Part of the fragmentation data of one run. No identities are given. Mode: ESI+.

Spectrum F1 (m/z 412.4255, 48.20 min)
- 217.0985(11.4)
- 218.0842(10.3)
- 300.3756(47.3)
- 301.2216(54.3)
- 352.3690(12.5)
- 354.3550(11.0)
- 376.3799(10.9)
- 377.4497(12.9)
- 394.4222(100.0)
- 395.3821(52.6)

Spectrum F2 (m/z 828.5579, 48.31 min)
- 184.1075(26.8)
- 472.2712(12.8)
- 629.6759(35.3)
- 741.3885(30.6)
- 754.5704(14.7)
- 768.5848(28.6)
- 769.5600(78.6)
- 810.6722(100.0)
- 811.6782(24.3)
- 828.5501(77.6)

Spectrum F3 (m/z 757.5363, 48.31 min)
- 155.0103(6.4)
- 184.0734(100.0)
- 185.0772(34.4)
- 186.0778(23.6)
- 339.2894(7.8)

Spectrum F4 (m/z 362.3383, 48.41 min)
- 233.2209(23.2)
- 274.1572(19.5)
- 281.0111(33.0)
- 302.3765(24.1)
- 304.3446(18.2)
- 306.2154(39.3)
- 307.2661(20.1)
- 320.3666(32.2)
- 344.3296(100.0)
- 345.3216(49.5)

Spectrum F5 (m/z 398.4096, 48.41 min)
- 170.1911(16.6)
- 178.9139(8.8)
- 197.8397(7.6)
- 241.8029(7.9)
- 268.0589(8.7)
- 268.2995(18.6)
- 328.3564(23.4)
- 354.3716(17.1)
- 370.4041(100.0)
- 380.3902(38.6)

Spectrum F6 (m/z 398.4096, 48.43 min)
- 199.1668(8.9)
- 261.2784(4.2)
- 299.1660(65.8)
- 338.3355(7.7)
- 339.2678(6.4)
- 363.4133(6.1)
- 366.4089(4.9)
- 371.7875(4.4)
- 380.3959(100.0)
- 381.4689(36.7)

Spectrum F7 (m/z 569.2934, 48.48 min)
- 345.0443(11.0)
- 401.1069(55.0)
- 457.1695(100.0)

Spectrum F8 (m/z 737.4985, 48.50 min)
- 109.1011(4.9)
- 171.1382(42.1)
- 172.1406(7.1)
- 184.0733(100.0)
- 185.0773(13.7)
- 226.1015(4.7)
- 311.2949(37.4)
- 312.2976(18.0)
- 596.4767(30.4)
- 639.4302(10.6)

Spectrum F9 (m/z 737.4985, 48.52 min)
- 184.0652(5.4)
- 596.5223(100.0)
- 639.5718(9.0)
- 661.6974(4.7)
- 678.5511(6.7)
- 679.6622(6.1)
- 719.6931(16.4)

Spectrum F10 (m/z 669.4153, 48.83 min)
- 475.5085(16.5)
- 557.0870(7.4)
- 593.6296(11.8)
- 609.6694(10.5)
- 611.3362(100.0)
- 613.4815(12.2)
- 633.6439(16.8)
- 650.7233(20.7)
- 651.5723(65.0)
- 652.4979(14.4)

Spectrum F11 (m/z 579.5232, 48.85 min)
- 239.1829(51.6)
- 240.1729(45.3)
- 247.2311(18.0)
- 248.1872(16.5)
- 265.2148(97.2)
- 266.2206(100.0)
- 321.2745(22.0)
- 322.2678(30.4)
- 504.5374(22.2)
- 561.5666(13.4)

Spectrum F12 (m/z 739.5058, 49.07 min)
- 247.2141(23.2)
- 265.1953(70.8)
- 285.2214(20.7)
- 303.2336(44.1)
- 401.2410(28.2)
- 419.2208(30.1)
- 457.4030(24.1)
- 475.2573(30.7)
- 603.6211(100.0)
- 679.5942(44.2)

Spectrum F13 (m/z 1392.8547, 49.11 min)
- 559.5829(66.8)
- 578.5455(62.8)
- 599.5141(57.6)
- 851.4410(88.6)
- 875.6779(53.3)
- 1238.3727(64.4)
- 1326.7856(99.6)
- 1335.7126(59.0)
- 1348.7897(87.5)
- 1367.7184(100.0)

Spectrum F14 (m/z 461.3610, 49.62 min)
- 85.0373(34.1)
- 99.0296(38.4)
- 113.0253(9.7)
- 141.0472(65.1)
- 148.9321(11.6)
- 155.0461(65.1)
- 289.0497(100.0)
- 303.1017(92.1)
- 307.1441(25.2)
- 321.1893(22.0)

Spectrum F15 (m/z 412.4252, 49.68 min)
- 301.1383(11.3)
- 394.3870(100.0)
- 395.3565(12.0)

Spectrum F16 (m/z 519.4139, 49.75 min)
- 329.0178(4.3)
- 445.4107(4.7)
- 459.3421(17.2)
- 461.5278(18.6)
- 463.4621(6.0)
- 473.5688(4.9)
- 475.5634(4.8)
- 483.5735(4.7)
- 501.5114(100.0)
- 502.5308(18.6)

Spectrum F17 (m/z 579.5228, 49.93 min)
- 239.2263(46.4)
- 240.2243(41.5)
- 247.2429(23.7)
- 248.2610(18.7)
- 265.2454(94.3)
- 266.2705(100.0)
- 321.3211(34.1)
- 322.3188(39.6)
- 323.3648(22.7)
- 504.5823(33.7)

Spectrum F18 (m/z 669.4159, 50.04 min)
- 250.2480(9.3)
- 251.2398(6.1)
- 488.6528(6.7)
- 506.6953(7.0)
- 611.4148(100.0)
- 612.1171(8.3)
- 633.8397(8.0)
- 650.8206(6.4)
- 651.5800(47.3)
- 652.5792(8.2)

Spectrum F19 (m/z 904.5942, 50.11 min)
- 340.4001(7.4)
- 605.7787(7.2)
- 626.0857(10.4)
- 627.6407(87.0)
- 844.7162(30.3)
- 846.9967(22.8)
- 868.8184(10.0)
- 887.1453(51.3)
- 887.8806(100.0)
- 888.6054(8.0)

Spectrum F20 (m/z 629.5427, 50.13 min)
- 269.2520(4.9)
- 270.2603(5.9)
- 341.3681(64.8)
- 342.3625(100.0)
- 343.3603(37.5)

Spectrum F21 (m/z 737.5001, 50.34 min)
- 184.0734(100.0)
- 185.0770(13.8)
- 639.4404(11.6)

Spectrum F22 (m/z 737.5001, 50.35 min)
- 183.9742(100.0)
- 184.9676(13.1)
- 639.4911(62.0)
- 679.5363(27.3)
- 719.6429(7.4)

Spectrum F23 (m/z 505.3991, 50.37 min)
- 283.1194(5.9)
- 445.3168(9.9)
- 447.4552(7.3)
- 449.3879(6.6)
- 469.4429(6.9)
- 486.5220(4.6)
- 487.4903(100.0)
- 488.4308(21.4)
- 489.4119(5.0)
- 496.8224(9.0)

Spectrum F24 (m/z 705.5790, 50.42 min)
- 184.0734(100.0)
- 185.0770(27.3)
- 186.0778(10.7)

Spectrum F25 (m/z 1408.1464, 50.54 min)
- 703.7504(89.6)
- 704.6802(100.0)
- 705.6318(25.0)
- 718.7100(4.4)
- 886.1890(4.9)
- 886.8634(54.6)
- 887.7457(75.9)
- 888.6918(25.1)

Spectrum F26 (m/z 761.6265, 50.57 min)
- 183.9812(100.0)
- 184.9824(19.8)
- 576.5850(14.8)
- 701.6822(5.2)
- 702.6423(8.7)
- 703.6946(8.8)
- 743.7667(5.2)
- 744.6350(4.2)

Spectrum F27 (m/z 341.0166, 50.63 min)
- 324.9870(20.7)
- 326.9666(1.0)
- 341.0180(100.0)

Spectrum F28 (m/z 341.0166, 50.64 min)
- 267.2841(4.1)
- 325.0574(100.0)

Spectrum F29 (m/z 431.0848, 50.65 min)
- 341.0480(17.1)
- 342.0532(20.7)
- 343.0193(100.0)
- 360.9962(13.6)

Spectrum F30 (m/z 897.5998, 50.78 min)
- 283.0657(32.0)
- 628.7051(22.3)
- 637.6649(100.0)
- 703.6852(44.8)
- 712.8636(27.0)
- 713.7434(10.5)
- 811.6878(14.6)
- 837.8755(11.4)
- 841.7694(10.1)
- 879.6621(54.6)

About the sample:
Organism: Homo sapiens
Mass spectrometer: LTQ Orbitrap Velos
Preparation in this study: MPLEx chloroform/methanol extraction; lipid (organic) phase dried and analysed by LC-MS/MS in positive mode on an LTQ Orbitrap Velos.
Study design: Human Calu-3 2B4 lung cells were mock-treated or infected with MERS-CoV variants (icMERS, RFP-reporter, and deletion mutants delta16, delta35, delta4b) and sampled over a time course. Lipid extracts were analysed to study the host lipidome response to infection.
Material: Calu-3 2B4 cells
Time: 12 hours
Treatment: mock infection
Method: lipidomics, positive mode
Dataset: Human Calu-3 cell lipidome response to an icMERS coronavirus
